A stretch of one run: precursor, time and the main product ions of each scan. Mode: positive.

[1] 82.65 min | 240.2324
**main peaks (over 15%)** 181.096; 181.990; 180.102; 86.070; 222.146; 223.151; 100.111; 194.202
**other peaks (up to 15%)** 198.075; 154.001; 208.221; 179.218; 152.137; 164.052; 207.239; 150.196; 138.980; 196.151

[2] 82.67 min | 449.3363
**main peaks (over 15%)** 431.390; 290.160; 141.127; 391.200; 291.163; 142.138; 389.292; 289.143; 309.267; 432.384; 85.066; 143.163
**other peaks (up to 15%)** 99.082; 308.214; 390.249; 86.115; 433.208; 407.266

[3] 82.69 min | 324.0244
**main peaks (over 15%)** 263.960; 265.005; 306.220; 266.009; 307.294; 305.271
**other peaks (up to 15%)** 282.208; 179.968; 277.319; 281.170; 178.977; 278.217; 287.229; 239.107; 251.169; 267.098; 208.095; 283.254

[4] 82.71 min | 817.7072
**main peaks (over 15%)** 183.994; 799.857; 185.009
**other peaks (up to 15%)** 186.011; 800.852; 757.726; 758.623; 759.680

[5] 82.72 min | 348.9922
**main peaks (over 15%)** 112.075; 288.984; 268.741; 115.128; 290.865; 98.042

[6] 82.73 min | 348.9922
**main peaks (over 15%)** 331.373; 307.159; 303.196; 291.166; 195.134; 289.190; 178.967; 332.346; 261.306; 137.101; 308.054; 305.170
**other peaks (up to 15%)** 232.145; 302.357; 178.118; 203.222; 340.255; 263.014

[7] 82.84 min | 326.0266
**main peaks (over 15%)** 265.956; 266.989; 309.183
**other peaks (up to 15%)** 308.261; 307.272; 290.358; 265.260; 268.078; 291.193; 264.079; 247.953; 282.196; 149.090; 281.321; 200.174; 141.057

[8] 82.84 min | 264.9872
**main peaks (over 15%)** 222.977; 264.987; 223.978; 224.979
**other peaks (up to 15%)** 221.993

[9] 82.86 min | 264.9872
**main peaks (over 15%)** 247.228; 132.106
**other peaks (up to 15%)** 229.238; 179.171; 181.080; 153.135; 205.137; 123.067; 248.114; 206.865; 135.031; 219.212; 210.113; 228.245; 163.213; 191.213; 96.920; 238.254

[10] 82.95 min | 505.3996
**main peaks (over 15%)** 487.498; 445.379; 488.469; 447.380; 460.557
**other peaks (up to 15%)** 496.954; 417.289; 267.052; 446.346; 470.262; 239.215; 315.185; 324.865; 363.373; 263.186; 461.367; 428.252; 281.236

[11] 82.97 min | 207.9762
**main peaks (over 15%)** 208.206; 208.170; 207.976
**other peaks (up to 15%)** 207.182; 207.198; 206.975; 208.096; 208.135; 207.148; 208.121; 207.166; 208.237; 208.246; 208.073; 208.255; 207.107

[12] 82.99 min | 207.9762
**main peaks (over 15%)** 166.168; 173.090; 108.991; 148.041; 191.149; 162.111; 165.175; 152.012; 193.025; 138.082
**other peaks (up to 15%)** 139.113; 149.856; 179.208; 95.038; 111.095

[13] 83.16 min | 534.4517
**main peaks (over 15%)** 516.590; 517.493; 475.344; 474.360; 476.299; 449.161; 452.478; 526.114; 499.335; 348.314; 327.172; 525.089; 347.130; 477.460; 471.387
**other peaks (up to 15%)** 460.479; 431.455; 498.551

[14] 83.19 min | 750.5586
**main peaks (over 15%)** 184.073; 185.076
**other peaks (up to 15%)** 626.586; 186.077; 452.831; 356.095; 442.698; 164.926; 346.085; 155.080; 104.130; 374.389; 367.021

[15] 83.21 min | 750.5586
**main peaks (over 15%)** 626.731; 390.339; 732.692; 184.024; 364.335; 387.380; 733.732; 663.615; 690.641; 185.044; 715.145; 392.359; 723.516
**other peaks (up to 15%)** 618.722; 704.797; 666.129; 715.858; 506.662

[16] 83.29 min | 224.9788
**main peaks (over 15%)** 179.037; 207.201; 183.158; 184.044; 165.181
**other peaks (up to 15%)** 197.184; 189.231; 127.169; 123.026; 182.198; 151.088; 137.156; 99.084; 166.044; 209.116; 155.142

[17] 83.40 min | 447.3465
**main peaks (over 15%)** 289.147; 141.035; 307.195; 85.085; 99.031
**other peaks (up to 15%)** 148.928; 288.023; 431.241

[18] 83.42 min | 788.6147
**main peaks (over 15%)** 183.954; 771.204
**other peaks (up to 15%)** 603.623; 184.908

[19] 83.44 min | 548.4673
**main peaks (over 15%)** 531.594; 530.642; 489.302; 490.389; 488.422; 540.120; 306.249; 529.696; 518.861; 463.222; 305.248
**other peaks (up to 15%)** 422.364; 474.572; 418.368; 491.361; 205.182; 467.099; 473.556

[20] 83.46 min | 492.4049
**main peaks (over 15%)** 447.393; 474.497; 475.308; 434.285
**other peaks (up to 15%)** 432.332; 429.121; 431.412; 433.276; 435.434; 361.344; 404.288; 349.183; 331.220; 476.236; 398.452; 448.257; 363.269; 270.205

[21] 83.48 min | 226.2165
**main peaks (over 15%)** 209.167; 181.073; 185.157; 167.150; 191.146; 169.084
**other peaks (up to 15%)** 210.196; 169.833; 87.100; 186.099; 199.180; 95.113; 143.100; 151.177; 165.051; 182.100; 113.147; 72.104

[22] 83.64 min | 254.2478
**main peaks (over 15%)** 236.197; 194.147; 168.157; 100.022; 237.240; 212.088; 169.210; 208.116; 164.148; 218.206
**other peaks (up to 15%)** 226.212; 155.151; 213.132; 151.133; 165.140; 183.144; 197.037; 209.178

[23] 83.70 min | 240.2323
**main peaks (over 15%)** 181.045; 180.186; 240.232; 181.989; 86.091; 222.237; 100.137; 223.243; 194.205; 164.178; 151.998; 141.171; 198.136
**other peaks (up to 15%)** 155.155; 168.131; 212.239; 200.058; 199.010

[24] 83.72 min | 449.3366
**main peaks (over 15%)** 431.417; 291.167; 290.180; 142.134; 141.141; 391.371; 389.342; 309.304; 85.121; 289.181
**other peaks (up to 15%)** 390.354; 86.096; 143.151; 365.029; 149.124; 433.252; 267.205; 179.031

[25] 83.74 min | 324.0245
**main peaks (over 15%)** 265.061; 264.100; 306.332; 266.110; 305.269; 307.294; 179.159
**other peaks (up to 15%)** 123.060; 282.209; 180.106; 289.269; 253.207; 262.242; 191.073; 163.075; 263.298; 117.993; 107.969

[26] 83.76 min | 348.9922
**main peaks (over 15%)** 331.289; 291.145; 289.116; 332.282
**other peaks (up to 15%)** 303.124; 233.206; 305.982; 215.088; 181.162; 247.223; 292.198; 179.008; 307.152; 251.244; 235.164; 330.675; 287.288; 253.056

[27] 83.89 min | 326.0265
**main peaks (over 15%)** 266.056; 267.048; 308.347
**other peaks (up to 15%)** 309.238; 307.361; 268.121; 284.087; 265.104; 281.197; 181.161; 290.350; 241.171; 240.238

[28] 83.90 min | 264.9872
**main peaks (over 15%)** 222.977; 264.987; 223.978; 224.979
**other peaks (up to 15%)** 221.993

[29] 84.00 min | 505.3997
**main peaks (over 15%)** 487.414; 488.371; 445.470; 447.365
**other peaks (up to 15%)** 496.917; 431.020; 443.475; 497.589; 447.993; 109.011; 374.225; 461.105; 294.190; 123.003; 429.293; 375.163; 486.198; 121.053

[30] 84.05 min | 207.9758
**main peaks (over 15%)** 208.206; 208.170; 207.976
**other peaks (up to 15%)** 207.182; 207.198; 208.096; 206.975; 208.136; 207.148; 207.105; 208.237; 208.264; 208.246; 208.255; 208.074

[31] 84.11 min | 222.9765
**main peaks (over 15%)** 182.011; 205.133; 163.200; 177.146; 181.134
**other peaks (up to 15%)** 167.140; 165.144; 149.123; 207.108; 121.142; 209.058; 187.121; 111.130; 185.934; 123.082; 205.915; 180.159; 139.152

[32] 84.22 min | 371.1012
**main peaks (over 15%)** 285.010; 266.999; 355.069
**other peaks (up to 15%)** 281.050; 299.061; 149.045; 268.263; 106.086; 352.395; 254.072; 240.056; 104.992

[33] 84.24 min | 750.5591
**main peaks (over 15%)** 184.073; 185.077
**other peaks (up to 15%)** 186.078; 626.585; 734.439; 240.296; 223.236; 416.421; 260.243; 271.334; 490.187; 153.070; 123.095

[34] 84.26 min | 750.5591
**main peaks (over 15%)** 626.708; 184.053; 732.817; 364.426; 390.428; 609.884; 361.331; 387.442; 733.807; 690.706; 691.851; 484.411; 185.096
**other peaks (up to 15%)** 692.608; 663.444; 451.440; 693.404; 576.713

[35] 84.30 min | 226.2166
**main peaks (over 15%)** 166.064; 86.034; 208.113; 180.111; 167.057; 209.086; 141.067; 155.147; 185.043
**other peaks (up to 15%)** 184.085; 140.172; 180.985; 123.062; 137.973; 154.132; 169.154; 170.166; 192.243

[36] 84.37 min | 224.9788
**main peaks (over 15%)** 179.005; 207.129; 183.155; 164.994
**other peaks (up to 15%)** 184.032; 197.138; 192.190; 123.159; 137.061; 179.999; 124.117; 182.184; 97.033; 208.160; 140.173; 169.102; 129.079

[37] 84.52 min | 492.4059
**main peaks (over 15%)** 447.449; 474.378; 446.821; 270.191; 432.308; 475.361
**other peaks (up to 15%)** 469.049; 456.522; 408.189; 434.170; 433.314; 350.420; 421.096; 411.257; 471.411; 268.230; 394.694; 450.772

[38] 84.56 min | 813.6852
**main peaks (over 15%)** 184.021; 795.853
**other peaks (up to 15%)** 755.737; 754.746; 796.688; 728.652; 184.995; 630.809; 753.780; 559.723

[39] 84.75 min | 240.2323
**main peaks (over 15%)** 180.979; 180.103; 181.981; 222.125; 194.139; 155.147; 179.032; 223.191; 168.081
**other peaks (up to 15%)** 72.106; 154.128; 208.236; 198.160; 164.093; 150.080; 137.100; 206.219; 212.047

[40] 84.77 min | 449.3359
**main peaks (over 15%)** 431.372; 291.271; 290.194; 142.147; 141.079; 391.208; 389.313; 309.290; 99.136; 432.399; 289.143; 85.099; 308.307; 387.359
**other peaks (up to 15%)** 405.147; 433.302; 390.208; 148.973

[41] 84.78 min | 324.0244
**main peaks (over 15%)** 264.987; 264.003; 222.977

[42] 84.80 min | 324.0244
**main peaks (over 15%)** 264.001; 264.989; 306.324; 266.124; 307.236; 305.349
**other peaks (up to 15%)** 267.133; 180.026; 169.042; 279.163; 235.219; 280.999; 303.345; 278.088; 282.104; 253.167; 166.100; 183.074

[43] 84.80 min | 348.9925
**main peaks (over 15%)** 288.984; 207.965; 320.341; 187.159; 99.080; 262.312; 154.965

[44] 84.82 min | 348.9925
**main peaks (over 15%)** 331.258; 332.206; 291.176; 288.306; 195.078
**other peaks (up to 15%)** 217.189; 289.131; 149.020; 179.035; 190.958; 305.224; 235.130; 127.077; 234.081; 287.171; 233.093; 306.081; 250.087

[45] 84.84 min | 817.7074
**main peaks (over 15%)** 184.000; 184.997; 799.849
**other peaks (up to 15%)** 186.068; 758.744; 757.729; 800.931; 686.604

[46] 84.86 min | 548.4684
**main peaks (over 15%)** 531.434; 475.580; 530.514; 489.590; 539.948; 490.565; 474.938; 540.574; 532.650; 503.502; 463.394; 306.283
**other peaks (up to 15%)** 513.450; 488.866; 471.536; 504.494; 485.589; 491.380

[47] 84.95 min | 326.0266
**main peaks (over 15%)** 265.970; 266.957; 308.184
**other peaks (up to 15%)** 307.369; 309.152; 265.203; 253.269; 290.255; 268.103

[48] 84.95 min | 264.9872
**main peaks (over 15%)** 222.977; 264.987; 223.978; 224.979
**other peaks (up to 15%)** 221.993

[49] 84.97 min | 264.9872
**main peaks (over 15%)** 247.300; 132.140; 133.144; 205.106; 229.233; 207.211
**other peaks (up to 15%)** 223.113; 181.087; 246.253; 105.141; 222.117; 204.217; 248.164; 177.139; 206.093; 237.248; 221.128; 194.105

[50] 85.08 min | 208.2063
**main peaks (over 15%)** 208.206; 208.170; 207.976
**other peaks (up to 15%)** 207.197; 208.136; 208.098; 207.181; 208.120; 208.246; 208.255; 208.074; 208.237

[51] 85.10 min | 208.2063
**main peaks (over 15%)** 166.051; 191.231; 148.113; 180.232; 138.128; 95.124; 163.136; 113.143; 153.171; 166.969
**other peaks (up to 15%)** 123.029; 85.115; 165.194; 151.093; 58.024; 167.985; 109.859; 192.008

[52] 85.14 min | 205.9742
**main peaks (over 15%)** 206.190; 205.974
**other peaks (up to 15%)** 206.154; 205.169; 206.119; 205.132; 205.122; 205.097; 205.153; 206.130; 205.191; 206.095; 206.079

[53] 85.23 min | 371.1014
**main peaks (over 15%)** 285.009; 355.070; 266.999
**other peaks (up to 15%)** 281.053; 299.062; 149.045; 254.072; 104.992; 240.058; 106.086; 339.036; 268.266; 268.978

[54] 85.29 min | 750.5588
**main peaks (over 15%)** 184.073; 185.077
**other peaks (up to 15%)** 186.077; 626.577; 387.296; 116.011; 655.785; 612.420; 273.789; 391.142; 530.436

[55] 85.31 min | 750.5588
**main peaks (over 15%)** 626.762; 732.691; 364.236; 626.111; 185.016; 183.983; 390.312; 665.632; 733.866; 692.709; 387.415; 663.772; 609.621; 666.344; 706.946; 592.712
**other peaks (up to 15%)** 648.349; 263.104

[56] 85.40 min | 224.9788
**main peaks (over 15%)** 179.051; 207.128; 184.007; 165.012; 183.228
**other peaks (up to 15%)** 182.103; 197.066; 208.128; 180.865; 138.989; 113.030; 161.066; 151.106; 189.076; 206.264; 137.035; 196.126

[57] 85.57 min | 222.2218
**main peaks (over 15%)** 222.222
**other peaks (up to 15%)** 164.958; 162.925; 204.138; 180.069; 138.022; 161.928; 162.058; 205.975; 164.107; 120.011; 182.967; 180.101

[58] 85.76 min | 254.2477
**main peaks (over 15%)** 100.118; 236.122; 237.118; 194.124; 86.062; 155.111; 212.086; 169.138; 208.151
**other peaks (up to 15%)** 221.255; 139.104; 168.217; 138.089; 197.017; 238.085; 101.122; 166.183; 154.024

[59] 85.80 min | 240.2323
**main peaks (over 15%)** 181.013; 180.007; 182.039; 86.001; 222.232; 100.062; 223.202; 194.206
**other peaks (up to 15%)** 168.070; 169.217; 179.034; 166.085; 198.111; 150.118; 208.215; 141.091; 183.068; 82.981

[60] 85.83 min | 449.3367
**main peaks (over 15%)** 141.144; 290.176; 142.154; 291.199; 389.300; 84.928; 391.280; 289.310; 309.362; 390.134; 308.290; 365.164; 86.044; 392.231; 432.432; 408.361; 433.205
**other peaks (up to 15%)** 405.255

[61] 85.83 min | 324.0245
**main peaks (over 15%)** 264.987; 264.003; 222.977

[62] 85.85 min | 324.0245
**main peaks (over 15%)** 263.960; 264.985; 306.345; 305.372; 307.189; 266.025
**other peaks (up to 15%)** 239.257; 180.023; 179.031; 288.296; 211.103; 296.216; 261.217; 164.069; 289.305; 224.981; 282.191; 268.302

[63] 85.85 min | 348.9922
**main peaks (over 15%)** 288.983; 155.917; 125.840; 126.907; 144.047; 240.141; 264.231; 96.025

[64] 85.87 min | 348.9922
**main peaks (over 15%)** 331.355; 289.112; 291.166; 332.206; 307.123; 305.336
**other peaks (up to 15%)** 306.266; 340.876; 278.258; 179.001; 233.134; 182.178; 303.251; 149.031; 246.102; 321.355; 235.110; 223.192

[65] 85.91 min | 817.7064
**main peaks (over 15%)** 183.982; 799.759
**other peaks (up to 15%)** 184.958; 758.688; 757.972; 774.688; 759.572; 186.036; 800.826; 686.613

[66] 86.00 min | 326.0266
**main peaks (over 15%)** 265.968; 267.000; 308.255
**other peaks (up to 15%)** 268.115; 307.112; 309.151; 265.087; 183.112; 181.871; 281.124

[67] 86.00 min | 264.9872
**main peaks (over 15%)** 222.977; 264.987; 223.978; 224.979
**other peaks (up to 15%)** 221.993

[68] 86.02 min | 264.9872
**main peaks (over 15%)** 247.242; 133.044; 132.094; 134.072; 205.042
**other peaks (up to 15%)** 206.126; 177.049; 109.041; 222.056; 223.189; 181.016; 219.215; 207.001; 105.023; 195.099; 111.015; 153.025; 237.220

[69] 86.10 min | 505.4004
**main peaks (over 15%)** 487.407; 447.376; 488.489; 445.332; 497.418; 446.318; 417.082
**other peaks (up to 15%)** 448.218; 301.752; 407.414; 463.520; 323.312; 500.866; 408.460; 443.466; 399.957; 470.670; 468.550

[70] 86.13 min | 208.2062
**main peaks (over 15%)** 208.206; 208.170; 207.976
**other peaks (up to 15%)** 207.197; 208.136; 208.097; 207.181; 208.120; 208.265; 208.246; 208.237; 208.255

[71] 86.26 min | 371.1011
**main peaks (over 15%)** 285.010; 355.070; 266.999
**other peaks (up to 15%)** 281.052; 299.062; 149.045; 268.978; 104.992; 339.040

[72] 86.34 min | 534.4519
**main peaks (over 15%)** 516.455; 474.523; 517.449; 476.654; 493.310
**other peaks (up to 15%)** 475.396; 498.494; 524.943; 472.732; 418.371; 499.327; 459.870; 506.539; 447.344; 389.308; 360.446; 306.295; 479.909

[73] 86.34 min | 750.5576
**main peaks (over 15%)** 184.073; 185.077
**other peaks (up to 15%)** 626.585; 186.077; 674.257; 351.388; 585.677; 340.832; 705.855; 361.280; 392.690; 507.665; 225.941

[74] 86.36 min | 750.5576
**main peaks (over 15%)** 626.745; 390.424; 732.682; 690.583; 387.372; 184.035; 733.679; 364.254; 714.671; 185.034
**other peaks (up to 15%)** 715.636; 691.557; 627.758; 663.631; 507.531; 524.543; 486.484; 651.560

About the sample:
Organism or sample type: Homo sapiens
Mass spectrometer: LTQ Orbitrap Velos
Run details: material: primary lung fibroblasts; treatment: mock infection (no virus); method: lipidomics LC-MS/MS, positive mode, HSS T3, LTQ Orbitrap Velos; time: 48 h
Project: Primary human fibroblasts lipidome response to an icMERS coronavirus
